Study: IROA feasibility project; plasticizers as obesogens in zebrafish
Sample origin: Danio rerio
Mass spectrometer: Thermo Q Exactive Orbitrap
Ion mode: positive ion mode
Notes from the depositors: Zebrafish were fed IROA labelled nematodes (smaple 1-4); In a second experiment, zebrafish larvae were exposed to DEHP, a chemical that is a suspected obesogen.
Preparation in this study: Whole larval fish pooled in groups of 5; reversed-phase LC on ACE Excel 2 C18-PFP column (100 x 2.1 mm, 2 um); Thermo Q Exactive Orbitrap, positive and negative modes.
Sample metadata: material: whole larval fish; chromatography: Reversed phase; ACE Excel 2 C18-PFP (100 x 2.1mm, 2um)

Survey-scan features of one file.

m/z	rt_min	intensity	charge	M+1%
131.031	10.01	2.1e5	-	-
326.096	10.01	1.5e5	1	10
361.105	10.01	1.5e5	1	22
357.574	10.01	1.5e5	2	35
141.518	10.01	1.4e5	-	-
132.512	10.01	1.3e5	-	-
82.022	10.01	1.3e5	-	-
208.060	10.01	1.3e5	-	-
159.530	10.01	1.1e5	-	-
385.606	10.01	1.1e5	2	41
882.334	10.01	1.1e5	1	55
194.052	10.01	1.0e5	-	-
501.155	10.01	8.1e4	1	21
323.054	10.01	5.6e4	-	-
489.081	10.01	5.1e4	-	-
563.260	10.01	4.8e4	-	-
221.568	10.01	4.6e4	-	-
261.054	10.01	4.3e4	-	-
140.528	10.01	4.1e4	-	-
242.174	10.01	3.9e4	-	-
98.097	10.01	3.8e4	-	-
201.571	10.01	3.7e4	-	-
305.044	10.02	2.1e5	1	10
152.561	10.02	2.1e5	-	-
150.523	10.02	1.8e5	-	-
401.101	10.02	1.0e5	1	21
273.075	10.02	9.6e4	-	-
402.131	10.02	9.0e4	1	33
133.101	10.02	6.4e4	-	-
629.204	10.02	6.3e4	-	-
152.036	10.02	6.1e4	-	-
445.089	10.02	5.9e4	-	-
186.148	10.02	5.5e4	-	-
904.314	10.02	4.7e4	-	-
182.335	10.02	4.1e4	-	-
182.544	10.02	4.1e4	-	-
183.017	10.02	4.0e4	-	-
377.078	10.02	3.6e4	-	-
111.541	10.02	3.0e5	-	-
327.192	10.02	1.0e5	-	-
366.085	10.02	7.1e4	-	-
120.056	10.02	6.7e4	-	-
313.175	10.02	6.0e4	-	-
137.059	10.02	4.2e4	-	-
120.045	10.02	3.6e4	-	-
84.057	10.03	4.9e4	-	-
131.523	10.03	3.9e4	-	-
205.097	10.03	4.5e4	-	-
169.122	10.03	1.7e5	1	16
252.156	10.03	1.1e5	-	-
388.066	10.03	4.1e4	-	-
230.174	10.04	2.0e5	1	15
89.507	10.04	1.7e5	-	-
155.107	10.04	1.3e5	-	-
212.164	10.04	1.2e5	1	17
265.081	10.04	8.4e4	-	-
209.115	10.04	6.7e4	-	-
157.122	10.04	3.8e4	-	-
90.507	10.05	6.4e4	-	-
187.133	10.05	6.4e4	-	-
162.076	10.06	1.8e5	-	-
83.517	10.06	8.3e4	-	-
119.086	10.06	5.4e4	-	-
82.022	10.07	1.9e5	-	-
116.071	10.07	4.7e4	-	-
97.534	10.07	4.9e4	-	-
349.257	10.07	4.3e4	-	-
102.509	10.07	3.8e4	-	-
102.008	10.08	9.3e4	-	-
216.195	10.08	8.1e4	-	-
238.177	10.08	6.5e4	-	-
90.521	10.08	6.1e4	-	-
158.190	10.08	4.8e4	-	-
195.161	10.08	4.0e4	-	-
223.169	10.08	1.5e5	1	15
263.162	10.08	1.4e5	-	-
73.532	10.08	6.8e4	-	-
353.221	10.08	6.1e4	1	22
191.104	10.08	1.9e5	-	-
89.507	10.08	1.5e5	-	-
97.515	10.08	7.5e4	-	-
237.109	10.08	6.5e4	-	-
106.029	10.08	5.0e4	-	-
89.507	10.10	1.8e5	-	-
307.091	10.10	7.0e4	-	-
339.120	10.10	4.6e4	-	-
130.509	10.10	3.7e4	-	-
73.532	10.11	6.7e4	-	-
109.042	10.11	5.6e4	-	-
385.182	10.11	5.1e4	-	-
144.992	10.11	4.6e4	-	-
377.185	10.12	1.7e5	1	27
96.526	10.12	3.9e4	-	-
171.005	10.12	4.3e4	-	-
225.112	10.13	6.0e4	-	-
295.151	10.14	5.5e4	-	-
255.943	10.14	3.6e4	-	-
162.076	10.15	1.4e5	-	-
353.156	10.16	4.9e4	-	-
323.145	10.17	1.5e5	1	16
193.973	10.17	5.6e4	-	-
318.189	10.17	5.6e4	-	-
339.119	10.17	3.9e4	-	-
311.145	10.18	1.8e5	1	16
83.517	10.18	7.5e4	-	-
104.532	10.18	4.7e4	-	-
213.146	10.19	3.1e5	1	10
191.164	10.19	2.5e5	1	14
381.187	10.19	6.0e4	-	-
353.193	10.19	5.5e4	-	-
73.532	10.20	6.7e4	-	-
123.040	10.20	4.3e4	-	-
119.013	10.20	3.7e4	-	-
98.984	10.20	1.2e5	-	-
99.014	10.22	6.5e4	-	-
156.042	10.22	1.5e5	-	-
89.507	10.23	1.7e5	-	-
82.022	10.23	2.0e5	-	-
90.506	10.23	7.1e4	-	-
70.514	10.23	3.8e4	-	-
83.517	10.24	6.7e4	-	-
171.138	10.24	5.1e4	-	-
369.189	10.24	7.5e4	1	24
349.257	10.25	5.0e4	1	21
173.117	10.25	4.0e4	-	-
313.162	10.26	5.2e4	1	28
337.161	10.26	6.2e4	1	17
90.507	10.26	5.8e4	-	-
89.507	10.27	1.7e5	-	-
186.019	10.27	6.6e4	-	-
216.195	10.27	4.1e4	-	-
102.006	10.28	9.9e4	-	-
90.550	10.28	6.4e4	-	-
73.532	10.28	6.3e4	-	-
94.521	10.28	3.9e4	-	-
102.532	10.28	2.1e5	-	-
397.183	10.29	5.2e4	-	-
221.092	10.30	7.7e4	-	-
82.022	10.30	1.8e5	-	-
103.031	10.30	1.2e5	-	-
90.507	10.31	6.1e4	-	-
102.061	10.31	9.3e4	-	-
90.548	10.31	7.3e4	-	-
83.517	10.31	7.3e4	-	-
152.947	10.32	6.5e4	-	-
165.091	10.32	5.0e4	-	-
239.164	10.32	3.7e4	-	-
119.086	10.33	7.2e4	-	-
147.080	10.33	4.3e4	-	-
162.008	10.33	3.8e4	-	-
89.507	10.34	1.7e5	-	-
83.517	10.35	6.4e4	-	-
82.019	10.35	3.7e4	-	-
500.379	10.35	1.1e5	1	29
90.548	10.35	7.0e4	-	-
237.147	10.35	4.6e4	-	-
90.506	10.36	6.1e4	-	-
227.128	10.36	5.4e4	-	-
211.133	10.36	4.4e4	-	-
171.138	10.36	4.1e4	-	-
353.155	10.37	4.3e4	-	-
83.517	10.37	6.2e4	-	-
82.022	10.37	1.8e5	-	-
102.007	10.37	9.2e4	-	-
90.503	10.37	7.3e4	-	-
103.037	10.38	6.6e4	-	-
83.517	10.39	7.5e4	-	-
317.150	10.39	5.1e4	-	-
70.514	10.39	3.6e4	-	-
123.049	10.39	1.2e5	-	-
381.188	10.39	8.7e4	-	-
277.129	10.39	7.4e4	-	-
261.087	10.39	4.6e4	-	-
387.274	10.40	7.3e4	1	25
427.264	10.40	6.8e4	1	24
311.145	10.41	1.5e5	1	16
291.217	10.41	1.4e5	1	21
313.199	10.41	9.6e4	1	20
308.243	10.41	7.7e4	1	19
230.139	10.42	3.7e4	-	-
306.190	10.42	3.6e4	-	-
213.111	10.42	8.7e4	1	13
417.334	10.43	3.6e4	-	-
89.507	10.44	1.6e5	-	-
258.169	10.44	4.6e4	-	-
550.340	10.44	3.7e4	1	28
263.125	10.44	3.8e4	-	-
130.522	10.44	5.1e4	-	-
199.133	10.45	1.2e5	1	12
90.549	10.45	6.8e4	-	-
90.507	10.45	6.2e4	-	-
311.182	10.45	4.2e4	-	-
153.127	10.45	3.7e4	-	-
217.143	10.45	1.6e5	1	12
169.075	10.45	7.2e4	2	21
123.080	10.46	1.6e5	-	-
369.189	10.46	1.4e5	1	24
181.122	10.46	7.4e4	-	-
237.109	10.46	6.2e4	-	-
299.109	10.46	3.8e4	-	-
